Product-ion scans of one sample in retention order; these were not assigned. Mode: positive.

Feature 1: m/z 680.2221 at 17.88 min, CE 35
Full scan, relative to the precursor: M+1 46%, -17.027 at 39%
strong (>30%): 298.9435 322.8369 364.8476 454.3038 662.9060
medium (5-30%): 254.8056 280.9499 306.6960 341.1944 361.6960 455.3032 461.0104 488.9038 497.1177 530.3470 530.9512 551.4513 633.1957 662.0366

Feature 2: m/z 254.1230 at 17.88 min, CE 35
strong (>30%): 210.0426 236.1102 236.9556
medium (5-30%): 123.9217 128.1648 152.1472 153.0253 162.1557 168.0143 176.0710 194.0712 197.0328 206.0713 208.0289 209.0074 212.0650 218.1697 219.0717 226.1020
weak (<5%): 121.0997 133.9358 138.1342 146.1225 167.0756 192.1538 194.8924 201.0754 224.0252

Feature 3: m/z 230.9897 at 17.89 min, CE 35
strong (>30%): 171.0410 185.0592 212.0575 213.0260
medium (5-30%): 114.8619 120.8482 126.9992 129.0477 137.0493 140.0730 140.8803 142.0434 143.0989 147.0504 153.1217 158.0323 159.0100 168.9408 175.1041 183.9723 186.0607 186.9208 189.9383 202.2243 203.1369 213.9915
weak (<5%): 143.9929 222.0137

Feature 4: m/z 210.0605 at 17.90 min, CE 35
strong (>30%): 192.8546
weak (<5%): 146.8122 164.0905 174.9672

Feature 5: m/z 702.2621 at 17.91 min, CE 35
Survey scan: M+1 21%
strong (>30%): 403.9523 420.0003 494.4760 512.2414 536.5558 573.1993 674.2038
medium (5-30%): 461.8666

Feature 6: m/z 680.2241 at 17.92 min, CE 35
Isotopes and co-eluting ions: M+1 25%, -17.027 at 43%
strong (>30%): 254.9056 306.7405 322.8932 364.9586 644.4887 662.6630
medium (5-30%): 272.7816 295.7957 298.8813 305.1653 312.9552 339.0010 346.3142 347.0427 471.1876 472.5501 496.1800 497.9551 518.0305 589.7239 607.6078

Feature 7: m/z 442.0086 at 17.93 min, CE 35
strong (>30%): 279.2838 308.0859 383.3873 395.9751 406.3003 423.8521 424.6587
medium (5-30%): 151.8294 295.1384 315.0560 324.8297 336.0421 341.2205 347.1995 351.3019 368.8164 370.2060 380.0909 385.9759 386.7957 427.4896

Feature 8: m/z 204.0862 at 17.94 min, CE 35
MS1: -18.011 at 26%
strong (>30%): 59.8980 113.9317 125.9503 145.0109 168.0063 186.0210
medium (5-30%): 84.9765 95.9458 96.9333 109.9771 137.9814 144.0371 150.1140 156.0535 158.0269 162.0077 162.9625 186.9611
weak (<5%): 82.9748 83.9837 95.0235 98.9636 147.1805 148.0634 175.1134 176.0120 180.8928 189.1949

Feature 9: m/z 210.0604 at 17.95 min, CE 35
strong (>30%): 192.9405
medium (5-30%): 174.8557
weak (<5%): 164.0374

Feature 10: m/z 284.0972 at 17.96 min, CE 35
strong (>30%): 104.9161 230.9871 248.2302 248.9834 266.1313
medium (5-30%): 93.0276 94.9709 108.9063 127.0849 135.1102 149.1134 151.1162 151.9441 162.9484 176.9999 237.9456 239.0809 247.2812 267.0937 270.1957
weak (<5%): 108.0342 137.1162 142.9275 144.8758 150.1847 223.8707 240.1551 241.0120

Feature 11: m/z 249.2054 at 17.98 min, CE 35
strong (>30%): 172.9509
medium (5-30%): 115.0066 116.8638 175.0126 204.0404 230.9535
weak (<5%): 122.9877 126.9033 135.0037 144.9810 150.9880 165.0934 187.0013 188.9347 193.1572 202.9963 213.0756 221.0845 231.9891 234.0354

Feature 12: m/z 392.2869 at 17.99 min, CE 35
strong (>30%): 149.0419 150.0468
medium (5-30%): 167.0469 167.9775 230.1653 261.2003 263.0636 278.9770 279.8368 301.9548 333.0046 345.9406 373.8340
weak (<5%): 171.2104 185.1898 212.0059 227.0924 237.1905 245.9691 275.1398 287.9781 291.7480 331.7626 344.0951 347.1670 351.1416 361.9809 374.4544

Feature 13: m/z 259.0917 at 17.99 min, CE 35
strong (>30%): 129.8844
medium (5-30%): 241.0389
weak (<5%): 83.9022 96.9526 99.0977 115.0880 175.1488 181.0705 184.8903 193.0893 199.0909 201.2090 203.0372 212.9764 215.0092 218.0773 222.8876 229.1140 230.8939 242.1376

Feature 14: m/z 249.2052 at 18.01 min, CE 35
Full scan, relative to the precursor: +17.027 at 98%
strong (>30%): 172.9580
medium (5-30%): 101.0389 114.9688 116.9326 175.0148 193.0756 202.9808 231.0025
weak (<5%): 105.1362 122.9355 126.9964 134.9641 151.0449 158.9097 160.0079 160.9166 173.9557 187.0528 188.9554 204.0311 205.0331 207.1270 212.9721 219.1207 221.0838 232.0285 239.8627

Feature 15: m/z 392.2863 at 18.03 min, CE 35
strong (>30%): 148.9784 149.9718
medium (5-30%): 166.9600 167.9430 229.9494 260.9015 263.0838 276.1342 279.0665 279.9304 286.0906 346.0384 347.0847 350.9504 374.1960
weak (<5%): 113.0028 150.9191 231.2067 244.8369 274.9588 296.2495 303.1414 318.0218 329.9506 333.1361 355.8402 362.0798

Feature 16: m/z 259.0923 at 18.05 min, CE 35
strong (>30%): 129.9662
medium (5-30%): 240.9135
weak (<5%): 84.0479 175.1531 177.9957 185.1254 191.8892 213.1312 218.0246 223.0699 229.2311 231.0740 242.1542

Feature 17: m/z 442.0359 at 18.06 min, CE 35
strong (>30%): 223.2375 239.1983 280.2002 312.8452 315.1291 354.0342 356.2596 375.0772 382.1617 396.0464 396.7791 423.8203 424.4460 425.0695
medium (5-30%): 246.0004 262.2129 325.3148 345.4003 349.2270 368.7709 398.0294 407.1175

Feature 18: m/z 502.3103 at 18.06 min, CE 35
strong (>30%): 307.9829 340.0302 397.9978
medium (5-30%): 247.1644 276.9242 278.1778 307.0197 373.4563 395.1466 399.1995 413.1629 430.1185 466.2901 484.0793
weak (<5%): 367.7385

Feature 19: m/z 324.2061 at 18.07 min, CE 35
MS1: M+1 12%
strong (>30%): 268.1857
weak (<5%): 211.9948

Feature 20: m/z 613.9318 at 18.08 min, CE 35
strong (>30%): 202.1808 305.1539 416.1703 422.0364 431.8588 460.4893 597.6667
medium (5-30%): 280.9816 309.1571 485.1658 604.4743

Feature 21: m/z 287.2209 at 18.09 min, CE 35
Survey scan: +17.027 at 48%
strong (>30%): 123.9939 124.9405 199.0324 203.0157 224.9027 241.0366 269.0150
medium (5-30%): 126.9733 140.9471 145.1448 163.0422 168.8179 174.0450 174.9376 177.1023 181.1882 186.8560 206.2423 212.9855 222.8816 227.1632 244.9597 251.1038 259.1428 270.1231
weak (<5%): 188.9003 228.1830 258.0872

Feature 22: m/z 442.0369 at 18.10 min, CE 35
strong (>30%): 324.7307 369.3491 377.4663 398.0818 424.1917
medium (5-30%): 290.8069 306.3423 313.0862 336.1322 367.1095 371.1810 379.1688 406.1595 415.8454

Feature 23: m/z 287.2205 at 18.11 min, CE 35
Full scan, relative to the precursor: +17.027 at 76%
strong (>30%): 123.9703 199.0708 203.0342 224.9096 269.1838
medium (5-30%): 124.9455 141.0665 160.8895 176.9407 187.0456 202.0338 203.9702 223.1032 227.1360 240.9214
weak (<5%): 84.9516 111.0999 196.1395 207.1001 215.1747 221.1519 228.7399 245.0414 251.0370 258.0281 258.8676 270.1233 276.8704

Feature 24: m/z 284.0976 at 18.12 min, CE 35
strong (>30%): 248.2507 249.0377 266.1689
medium (5-30%): 95.0441 105.0283 106.9731 126.8763 134.9897 149.0633 152.0536 230.9750 238.0290 242.1633 265.2343 270.2376
weak (<5%): 80.9964 84.9436 87.0839 96.9301 121.0613 123.0150 137.0523 165.1862 167.0046 196.0272 206.0605 240.0493 274.9355

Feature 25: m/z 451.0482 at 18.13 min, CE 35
strong (>30%): 317.1371 391.0753 433.0613
medium (5-30%): 229.0961 307.0927 310.2249 353.1481 359.0505 361.9788 370.1804 404.9574 414.7237
weak (<5%): 273.0489 275.3399 301.1226 329.1046 330.2917 347.0076 354.9505 365.2680 395.9630 419.2211 421.1159

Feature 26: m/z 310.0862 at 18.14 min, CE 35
strong (>30%): 181.0361
medium (5-30%): 163.9419 235.0516 292.0955
weak (<5%): 130.0147 145.9255 274.1006 293.0724

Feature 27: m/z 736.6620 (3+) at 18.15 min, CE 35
strong (>30%): 366.4150 440.1035 676.9233

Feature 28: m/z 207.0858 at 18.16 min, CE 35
strong (>30%): 132.9537 145.0419 151.0531 189.0133
medium (5-30%): 89.0022 110.9548 127.0276 128.9171 146.9807 161.0744 161.9078 171.0078 176.1912 179.0283
weak (<5%): 68.8796 83.0268 100.8889 119.0809 123.0444 137.0594 149.0391 163.0440 164.9609 174.9444 177.0130 183.8714 190.9529 198.0436

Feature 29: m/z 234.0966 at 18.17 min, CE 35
strong (>30%): 216.0488
medium (5-30%): 105.0271 114.0252 122.0303 170.8711 172.0123 173.9362 176.1333 188.0464 190.0664 192.1308 192.9420 197.9626 206.2355 217.0637 224.9921
weak (<5%): 72.0110 84.0335 115.9426 144.1435 146.1837 146.9676 159.1790 178.0304 181.0119 189.0316 213.1286 215.0919

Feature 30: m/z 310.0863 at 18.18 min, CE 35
strong (>30%): 180.9882
medium (5-30%): 163.8932 235.0745 292.0724
weak (<5%): 117.9896 130.0130 145.9519 246.9924 291.3367 293.0829

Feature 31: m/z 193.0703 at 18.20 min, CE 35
strong (>30%): 176.9924
medium (5-30%): 147.9507 151.9335 161.9560 163.0686 166.1532 176.1458 179.0376
weak (<5%): 114.0280 116.1039 120.1182 131.0600 132.9823 134.0512 134.9561 136.1468 137.0671 137.9941 147.1599 151.1089 152.9256 157.9515 158.9062 161.0607 163.9724 164.9893 175.1563 185.0482

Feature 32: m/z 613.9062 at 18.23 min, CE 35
strong (>30%): 271.0757 355.4122 433.9783 437.8467 440.4637 450.2405 505.4686 553.3412 582.3076

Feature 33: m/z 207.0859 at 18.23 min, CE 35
strong (>30%): 132.9546 150.9580 189.0644
medium (5-30%): 88.9289 128.9540 144.9846 147.0454 160.8422 162.0969 179.0722
weak (<5%): 68.9902 82.9947 99.0413 110.9592 118.8676 122.9468 136.9919 143.0017 149.0744 153.0282 163.0574 165.0968 174.8011 176.1381 177.0612 190.0978 191.0001 198.1483

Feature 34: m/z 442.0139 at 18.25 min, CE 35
strong (>30%): 424.1333 425.0380
medium (5-30%): 152.0616 246.2916 249.1092 264.1795 281.9484 306.3568 307.0368 313.0645 315.3682 337.2301 349.2828 379.9568 395.3819 396.2060 400.9079 410.2480

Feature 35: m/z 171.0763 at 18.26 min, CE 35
strong (>30%): 89.0333 138.9110 153.0255
medium (5-30%): 84.9741 109.1375 110.8766 125.0629 126.8786 129.0493 143.0584 153.9983

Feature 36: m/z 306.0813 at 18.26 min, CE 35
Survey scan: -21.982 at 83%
strong (>30%): 129.9531
medium (5-30%): 143.9892 177.0902 288.0746
weak (<5%): 142.0811 143.0671 167.1641 190.0307 200.0906 201.0869 227.9023 231.0265 231.9679 243.8945 246.9653 257.7207 259.3140 260.0754 262.0642 264.2814 265.1206 269.9086 270.9633 276.1626 289.0295

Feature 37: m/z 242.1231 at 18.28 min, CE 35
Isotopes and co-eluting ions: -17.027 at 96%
strong (>30%): 127.9638 196.0707 197.1115 224.0440 225.0801
medium (5-30%): 80.0766 83.9977 129.0217 144.1002 168.0009 182.1207 183.0376 200.1197 201.0802 207.2213 214.2284
weak (<5%): 84.8813 154.8545 157.8662 159.0671 161.1962 164.0492 178.0281 184.2045 188.9397 210.0582 211.2032 212.1840

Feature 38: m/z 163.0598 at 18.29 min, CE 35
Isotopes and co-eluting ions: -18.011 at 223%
strong (>30%): 106.9545 116.9903 134.9474 144.9815
medium (5-30%): 88.9627 102.9329 115.0355 120.9557 126.8962
weak (<5%): 60.9364 74.8825 82.9099 84.9292 91.0256 93.0728 98.9045 100.9041 104.9773 108.9530 115.8910 121.9837 130.9341

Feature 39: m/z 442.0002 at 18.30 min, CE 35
strong (>30%): 401.3392 424.0603
medium (5-30%): 175.0363 235.1302 265.2181 313.1605 344.8809 347.1260 352.1976 393.8187 396.1623 400.2452 404.1780 407.0688 412.2840 423.2378

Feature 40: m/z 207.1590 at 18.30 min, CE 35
strong (>30%): 133.0956 145.0258 151.0885 189.0469
medium (5-30%): 89.0524 110.9533 126.9248 128.9595 146.9720 160.9715 162.0526 175.8686 177.0714 179.0320
weak (<5%): 68.9454 82.8953 99.0041 100.9466 106.9277 135.0518 136.9541 163.0191 165.0585 171.0816 174.9799 178.3983 190.9954 198.2498

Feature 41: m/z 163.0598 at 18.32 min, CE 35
strong (>30%): 116.9293 144.9970
medium (5-30%): 84.9673 89.0647 102.9672 106.9608 120.9913 126.8904 134.9067
weak (<5%): 60.9295 105.1182 115.1122 119.9927 131.1198

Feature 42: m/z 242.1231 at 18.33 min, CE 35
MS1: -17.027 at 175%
strong (>30%): 127.9811 183.1080 196.0020 197.2337 223.9784 224.9788
medium (5-30%): 84.0474 84.9142 129.0450 144.0996 164.0235 181.9652 189.0398 200.1297 201.0033 207.0676 214.1642
weak (<5%): 130.0741 145.0017 151.9702 157.8883 168.0229 174.9524 191.0430 197.9866 199.0443 206.1462 213.1293

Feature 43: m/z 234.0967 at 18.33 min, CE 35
strong (>30%): 198.0478 216.0155 217.0703
medium (5-30%): 121.9699 138.0062 174.2010 178.0213 187.9573 189.9770 191.8795 192.9082 199.0281 213.2532 222.0341
weak (<5%): 104.9927 112.0740 131.0562 147.9964 151.1229 158.1079 162.0805 162.9307 171.8248 172.8661 179.9847 194.0558 204.0278 210.8940

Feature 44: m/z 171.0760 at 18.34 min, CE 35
strong (>30%): 89.0926 138.8949 143.0034 153.0387
medium (5-30%): 69.0070 99.0689 108.9850 125.1022 128.9898 129.8395 153.9939
weak (<5%): 82.9678 107.1320 110.8762 127.0272 127.9092 136.0113 141.1330 164.8988

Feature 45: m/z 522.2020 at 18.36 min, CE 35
strong (>30%): 342.8165 393.0045 503.9052 504.7802
medium (5-30%): 163.1662 245.2067 268.1778 315.8750 324.9950 351.1145 374.0132 478.2797 485.3568 486.5848 506.1924

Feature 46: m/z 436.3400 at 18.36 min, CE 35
strong (>30%): 391.0793
medium (5-30%): 274.2563 306.8886 377.1151 390.1914 418.0126
weak (<5%): 129.8687 148.9575 205.2537 214.2366 232.1000 259.8915 279.1622 286.0536 289.2839 302.0059 340.2885 375.4335 376.2312 404.1744 419.3144

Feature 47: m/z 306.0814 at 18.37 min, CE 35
strong (>30%): 129.9435
medium (5-30%): 177.0191 287.9578
weak (<5%): 144.0679 210.2239 217.1573 231.2815 243.8848 252.0033 260.2423 265.0836 287.1259 288.8998

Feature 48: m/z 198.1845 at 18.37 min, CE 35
strong (>30%): 68.9561 81.0107 82.9615 92.9849 94.9751 96.9861 99.9392 107.0315 111.0461 113.9876 121.0113 179.9764
medium (5-30%): 66.9911 71.0454 72.0298 79.0477 85.8843 96.0350 125.0579 128.0445 138.0696 139.0921 154.1454 156.0463 162.9077 170.0379 181.0231 189.1160

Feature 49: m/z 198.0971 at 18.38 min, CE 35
strong (>30%): 68.9985 80.8894 83.0234 92.9729 94.9899 96.9550 99.9813 106.9752 110.9611 121.0683 128.0750 179.9787
medium (5-30%): 66.9151 70.9681 78.9941 85.0349 86.0214 109.0241 110.0224 114.0647 125.0109 135.0369 139.1210 142.0960 156.1804 163.0660 169.9833 181.0743

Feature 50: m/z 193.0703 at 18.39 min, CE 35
strong (>30%): 146.9825 156.9343 175.0231
medium (5-30%): 129.0364 163.0523 164.9102
weak (<5%): 86.9096 100.9466 119.1202 134.9347 137.0461 138.9940 147.8853 148.9570 151.1597 176.0519

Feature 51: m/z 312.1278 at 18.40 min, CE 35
strong (>30%): 182.9852
medium (5-30%): 129.9329 165.0115 270.9961 294.3436
weak (<5%): 146.9587 180.8802 224.1076 237.1294 266.0767 267.2940 276.2654 284.0684 291.0472 295.2784 303.1981

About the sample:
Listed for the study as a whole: Petroselinum crispum, blank sample
Acquired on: LTQ-FT (Thermo Fisher Scientific)
Sample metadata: treatment: greenhouse grown, 34S labeled; organism: Petroselinum crispum; cultivar: Paramount; tissue: shoot
Study: LC-MS analysis of parsley
Repository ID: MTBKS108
